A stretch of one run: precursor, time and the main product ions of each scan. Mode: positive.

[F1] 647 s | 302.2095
111.0468: 153
130.0590: 194
144.0869: 174
147.0629: 530
159.0650: 178
162.0572: 185
175.0609: 548
176.0643: 399
188.0678: 390
203.0888: 180
205.1365: 160
210.0919: 171
286.1737: 160
302.2098: 999

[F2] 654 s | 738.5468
164.0026: 169
184.0705: 515
221.0749: 133
231.0847: 124
249.1830: 122
260.1655: 143
269.1755: 122
293.2151: 122
514.2348: 128
599.4985: 143
600.5144: 169
697.4700: 130
735.4564: 135
738.5479: 999

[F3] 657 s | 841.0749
87.0389: 999
117.0851: 137
137.8366: 137
145.0831: 147
153.0803: 145
200.1173: 369
203.1253: 202
204.1252: 147
229.1412: 157
233.1704: 174
258.1602: 246
345.2107: 143
412.3124: 145
782.5594: 323

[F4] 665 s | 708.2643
103.0813: 147
144.1084: 138
184.0712: 269
215.1385: 145
264.2664: 136
463.3781: 147
622.1824: 140
667.2385: 999
667.7296: 173
668.2415: 522
668.7255: 150
669.2344: 753
670.2401: 147
671.2440: 190

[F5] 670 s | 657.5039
120.9646: 249
127.1036: 131
164.0027: 143
183.1707: 174
203.1708: 152
476.8122: 131
495.4416: 188
495.5588: 143
517.4204: 174
615.3995: 235
620.4377: 162
655.4863: 431
655.5758: 150
657.5031: 999

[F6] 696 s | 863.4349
120.0855: 99
149.0686: 138
187.0408: 110
205.0991: 96
260.1488: 105
264.2659: 122
353.2058: 107
417.2238: 107
427.2434: 172
428.2567: 204
429.2563: 312
574.3112: 102
795.5618: 110
863.4370: 999

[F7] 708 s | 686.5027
101.0674: 999
158.9630: 134
162.0666: 149
164.0058: 273
177.1147: 165
216.9184: 184
339.3799: 159
365.0210: 145
500.5381: 130
543.4327: 257
544.4561: 139
616.5686: 165
643.4064: 147
684.4572: 196

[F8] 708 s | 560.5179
89.0555: 478
101.0710: 348
133.1013: 391
147.0132: 428
159.9578: 348
212.8738: 354
234.8354: 360
267.2584: 354
283.2629: 422
310.3043: 366
314.8558: 372
403.0234: 335
558.4748: 348
560.5211: 999

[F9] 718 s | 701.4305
45.0450: 189
184.0711: 261
197.2332: 160
281.0482: 191
299.0543: 218
311.3339: 169
359.0311: 173
576.4907: 248
577.5005: 214
578.5151: 187
645.3662: 999
646.3729: 560
647.3724: 274
647.4130: 223

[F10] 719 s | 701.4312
107.0817: 98
157.1168: 112
159.1291: 103
228.1450: 115
281.2322: 94
301.2096: 101
558.3901: 95
569.3796: 117
576.4913: 108
624.4420: 94
644.9401: 108
645.3680: 999
646.3726: 724
647.3665: 226

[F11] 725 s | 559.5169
141.0534: 142
158.9559: 131
181.1559: 119
183.1064: 121
195.0089: 127
202.0901: 138
282.2762: 114
288.1986: 116
308.2865: 125
321.2865: 114
400.2896: 142
431.1828: 129
452.9534: 135
559.5159: 999

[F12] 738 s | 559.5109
101.0664: 143
107.9675: 154
147.0630: 145
158.9627: 163
212.0522: 148
223.1181: 134
226.9435: 355
233.0249: 150
241.9826: 163
301.1540: 130
356.8649: 161
371.1575: 130
557.5745: 224
559.5085: 999

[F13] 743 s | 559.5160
101.0717: 187
152.0154: 215
156.1040: 187
162.0476: 261
163.1310: 166
185.1646: 178
198.8672: 264
216.9151: 235
239.9870: 190
249.9021: 192
288.1829: 198
504.3159: 215
557.5439: 184
559.5143: 999

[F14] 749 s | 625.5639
102.0689: 121
145.0961: 113
147.1122: 109
233.0258: 129
243.9364: 121
262.0678: 143
340.3403: 129
344.9253: 121
385.8776: 113
436.0146: 155
496.0698: 137
561.4394: 111
577.5730: 228
625.5635: 999

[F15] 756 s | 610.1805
147.0623: 174
149.0421: 158
221.0817: 227
239.0898: 321
266.9987: 252
267.9963: 165
281.0478: 286
285.0060: 309
299.0605: 390
300.0569: 156
355.0666: 999
356.0672: 349
357.0661: 236
415.0325: 168

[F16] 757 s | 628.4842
105.0682: 69
210.0677: 81
281.8604: 75
284.8152: 70
351.3800: 81
355.2737: 92
365.3427: 88
367.3690: 95
560.4975: 999
561.4998: 286
562.5084: 99
563.5114: 71
625.5564: 410
626.5667: 306

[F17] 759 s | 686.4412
117.0841: 108
133.0842: 128
139.0669: 117
147.0448: 110
164.0040: 234
183.2048: 110
383.7841: 108
446.9376: 130
521.4508: 157
522.4554: 148
560.4965: 999
561.5028: 448
561.6326: 106
562.5033: 330

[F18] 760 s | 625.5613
86.0915: 33
90.9695: 36
175.1351: 36
255.1516: 42
297.2720: 41
341.3476: 36
348.7179: 34
367.3733: 51
461.0688: 37
560.4978: 999
561.5024: 270
562.5045: 48
595.4496: 36
625.5604: 808

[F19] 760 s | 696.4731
164.0127: 44
225.1510: 37
226.9504: 40
292.3058: 37
397.9569: 37
425.3437: 49
428.3172: 39
560.4975: 999
560.5913: 37
561.5016: 325
562.4984: 144
617.0739: 39
639.4968: 47
694.6218: 136

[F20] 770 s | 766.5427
90.9753: 180
101.0639: 290
101.0906: 204
123.1122: 177
158.9626: 234
164.0052: 421
184.0703: 465
226.9865: 161
239.2263: 166
278.8723: 172
339.2832: 161
460.3694: 175
580.5072: 172
766.5444: 999

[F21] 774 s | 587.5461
44.9864: 75
82.9409: 81
86.0972: 91
90.9715: 80
226.9506: 80
267.2735: 80
278.0398: 77
307.9299: 91
310.3171: 94
341.1167: 92
367.3670: 96
393.0078: 88
471.3667: 83
587.5476: 999

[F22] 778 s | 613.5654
86.1031: 74
104.9835: 80
129.9823: 82
131.0679: 76
147.0181: 77
176.0597: 80
199.2182: 101
246.9323: 82
264.2509: 74
285.9223: 71
327.3436: 100
363.2647: 77
383.9117: 87
613.5646: 999

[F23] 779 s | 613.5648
86.0957: 115
153.1084: 159
216.9309: 145
221.1315: 115
226.9516: 124
268.9739: 154
286.0569: 131
287.2585: 147
328.3309: 120
366.0169: 134
505.7823: 138
557.0289: 159
611.5687: 173
613.5643: 999

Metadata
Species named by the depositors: Homo sapiens
Acquired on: maXis
Preparation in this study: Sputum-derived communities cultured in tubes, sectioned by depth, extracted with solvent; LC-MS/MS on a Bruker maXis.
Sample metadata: material: sputum culture section; treatment: untreated
Study: 3D WinCF Tubes
